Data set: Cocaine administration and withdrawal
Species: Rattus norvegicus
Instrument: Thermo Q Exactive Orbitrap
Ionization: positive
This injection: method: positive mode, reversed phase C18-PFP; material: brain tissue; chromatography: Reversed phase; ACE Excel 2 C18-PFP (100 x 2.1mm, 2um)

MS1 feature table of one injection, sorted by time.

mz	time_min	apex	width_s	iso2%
269.4	0.67	4.4e4	2	-
428.4	0.67	3.7e4	1	-
291.2	0.68	1.5e5	2	-
362.8	0.68	1.0e5	2	-
273.0	0.68	1.0e5	3	-
130.2	0.68	9.1e4	3	-
209.0	0.68	8.5e4	2	-
326.9	0.68	6.7e4	2	-
294.2	0.68	3.9e4	3	-
272.5	0.68	3.7e4	4	-
208.0	0.69	1.5e5	2	-
319.9	0.69	1.5e5	3	-
265.1	0.69	1.3e5	2	-
249.2	0.69	5.7e4	3	-
326.3	0.69	5.1e4	1	-
387.8	0.69	3.8e4	2	-
334.0	0.69	1.5e5	3	-
332.1	0.69	9.1e4	2	-
174.2	0.69	7.7e4	2	-
180.2	0.69	6.4e4	4	-
201.3	0.69	5.9e4	3	-
329.0	0.69	4.3e4	3	-
218.2	0.69	4.1e4	2	-
357.0	0.70	1.3e5	2	-
194.9	0.70	1.3e5	4	-
342.8	0.70	1.1e5	4	-
481.9	0.70	9.3e4	2	-
378.1	0.70	8.7e4	2	-
339.1	0.70	7.0e4	2	-
472.7	0.70	6.6e4	2	20
245.7	0.70	4.0e4	2	-
465.0	0.70	3.8e4	2	-
319.1	0.70	3.6e4	5	-
202.0	0.71	1.3e5	3	-
465.7	0.71	1.0e5	2	-
261.1	0.71	1.0e5	2	-
352.9	0.71	9.0e4	2	-
188.1	0.71	7.6e4	4	-
197.1	0.71	6.9e4	4	-
187.2	0.71	6.7e4	4	-
268.1	0.71	6.3e4	2	-
383.7	0.71	6.1e4	2	-
343.9	0.71	5.7e4	2	-
338.0	0.71	5.7e4	3	-
367.8	0.71	5.5e4	2	-
233.0	0.71	4.8e4	3	-
393.9	0.71	4.0e4	1	-
375.1	0.71	3.9e4	5	-
247.1	0.71	1.1e5	4	-
489.9	0.71	1.1e5	2	-
159.1	0.71	9.4e4	2	-
302.0	0.71	9.0e4	2	-
181.0	0.71	8.3e4	4	-
131.1	0.71	7.7e4	3	-
506.8	0.71	4.4e4	4	-
123.2	0.71	3.9e4	3	-
345.0	0.71	3.8e4	2	-
281.2	0.71	3.5e4	3	-
304.2	0.72	1.1e5	2	-
529.9	0.72	7.6e4	2	-
403.0	0.72	6.3e4	3	-
796.7	0.72	4.8e4	2	-
643.7	0.72	4.4e4	3	-
214.1	0.72	3.3e4	3	-
522.8	0.73	9.6e4	2	-
190.1	0.73	8.0e4	2	-
529.3	0.73	6.5e4	3	-
489.1	0.73	6.3e4	2	-
175.2	0.74	1.5e5	2	-
325.0	0.74	1.4e5	3	-
328.1	0.74	1.4e5	2	-
374.1	0.74	1.3e5	3	-
196.0	0.74	1.2e5	2	-
134.0	0.74	1.1e5	5	-
666.8	0.74	1.1e5	2	14
782.0	0.74	7.7e4	3	-
701.1	0.74	7.2e4	3	-
698.9	0.74	6.8e4	3	-
220.2	0.74	6.6e4	2	-
787.9	0.74	6.5e4	2	-
182.1	0.74	5.1e4	3	-
446.0	0.74	9.5e4	2	-
715.9	0.74	7.1e4	2	-
666.2	0.74	4.2e4	3	-
303.0	0.74	3.9e4	4	-
786.0	0.74	3.8e4	2	-
503.9	0.75	1.3e5	2	-
219.1	0.75	1.0e5	4	-
799.7	0.75	4.6e4	2	-
177.0	0.75	7.3e4	2	-
383.0	0.75	5.2e4	3	-
239.2	0.76	1.3e5	2	-
277.0	0.76	5.7e4	2	-
126.0	0.77	9.2e4	4	-
863.8	0.77	8.9e4	2	-
846.6	0.77	8.2e4	3	-
620.1	0.77	6.1e4	3	-
237.1	0.77	4.2e4	4	-
161.2	0.77	6.2e4	4	-
223.1	0.77	5.9e4	7	-
218.2	0.77	4.4e4	3	-
238.1	0.78	8.7e4	4	-
202.1	0.78	3.7e4	7	-
385.2	0.78	3.7e4	2	-
209.2	0.78	3.3e4	3	-
266.1	0.79	1.3e5	2	-
235.2	0.79	9.9e4	2	-
154.1	0.79	7.8e4	4	-
369.9	0.79	5.7e4	2	-
596.9	0.79	5.2e4	2	-
137.2	0.79	4.7e4	3	-
613.7	0.79	4.4e4	3	-
199.2	0.79	4.2e4	5	-
725.0	0.79	3.7e4	4	-
311.2	0.79	7.7e4	2	-
189.2	0.79	4.5e4	6	-
384.0	0.79	3.6e4	2	-
524.7	0.80	8.8e4	3	-
401.1	0.80	4.8e4	2	-
707.9	0.80	3.4e4	3	-
255.0	0.81	1.4e5	3	-
562.1	0.81	6.8e4	2	-
352.9	0.81	5.2e4	3	25
606.8	0.81	5.1e4	2	-
315.0	0.81	4.0e4	3	-
758.1	0.81	6.3e4	3	-
309.0	0.81	5.5e4	2	-
428.0	0.81	4.0e4	2	-
184.4	0.82	6.7e4	4	-
428.8	0.82	6.6e4	2	-
276.2	0.83	7.0e4	2	-
990.7	0.83	6.7e4	2	-
504.1	0.83	5.6e4	3	-
348.9	0.83	5.0e4	2	-
177.2	0.83	4.8e4	4	-
365.3	0.83	4.7e4	2	20
678.9	0.84	1.1e5	2	13
203.1	0.84	8.2e4	2	-
325.0	0.84	6.7e4	2	-
171.2	0.84	3.6e4	13	-
809.9	0.84	1.2e5	2	-
486.1	0.84	7.2e4	2	-
602.8	0.84	7.0e4	4	18
322.8	0.84	5.5e4	2	-
473.1	0.84	4.3e4	2	-
248.2	0.84	4.2e4	4	-
212.2	0.86	5.5e4	2	-
246.2	0.87	3.6e4	2	-
295.1	0.87	3.4e4	3	-
135.1	0.88	8.8e4	3	-
130.2	0.89	6.5e4	3	-
351.2	0.89	6.2e4	3	-
228.1	0.90	1.2e5	2	-
129.2	0.90	8.6e4	2	-
764.7	0.90	6.8e4	3	13
296.7	0.90	3.8e4	2	-
694.4	0.90	3.4e4	2	-
648.8	0.91	9.4e4	3	8
267.2	0.91	6.6e4	2	-
180.1	0.91	6.6e4	12	-
249.2	0.92	1.0e5	2	-
143.1	0.92	4.3e4	4	-
219.2	0.93	4.2e4	2	-
416.8	0.93	1.0e5	3	-
368.8	0.94	7.3e4	2	-
194.2	0.94	3.6e4	3	-
257.1	0.95	1.3e5	2	-
666.1	0.95	6.1e4	2	-
256.3	0.95	4.9e4	2	-
348.2	0.95	4.1e4	2	-
141.2	0.95	3.7e4	3	-
686.0	0.96	7.7e4	2	-
154.1	0.96	5.3e4	2	-
720.0	0.96	5.0e4	2	-
534.1	0.96	8.4e4	3	-
261.9	0.96	8.4e4	6	-
207.1	0.96	8.1e4	2	-
260.3	0.96	4.5e4	2	-
247.2	0.96	4.0e4	2	-
209.9	0.97	9.1e4	3	-
158.4	0.98	5.7e4	3	-
521.8	0.98	4.6e4	2	-
177.2	0.98	3.9e4	4	-
360.6	0.99	8.8e4	3	-
158.7	0.99	7.8e4	2	-
360.2	0.99	7.3e4	3	-
318.9	0.99	4.3e4	3	-
311.9	1.00	5.7e4	2	-
388.8	1.00	4.6e4	2	-
263.1	1.00	4.1e4	2	-
425.0	1.00	8.3e4	2	-
265.1	1.00	5.5e4	2	-
212.1	1.00	5.1e4	2	-
233.1	1.00	4.2e4	5	-
157.2	1.01	4.2e4	3	-
946.1	1.02	1.3e5	2	17
219.2	1.02	8.1e4	3	-
242.6	1.02	4.5e4	3	-
656.7	1.02	4.0e4	2	-
856.2	1.03	6.0e4	4	-
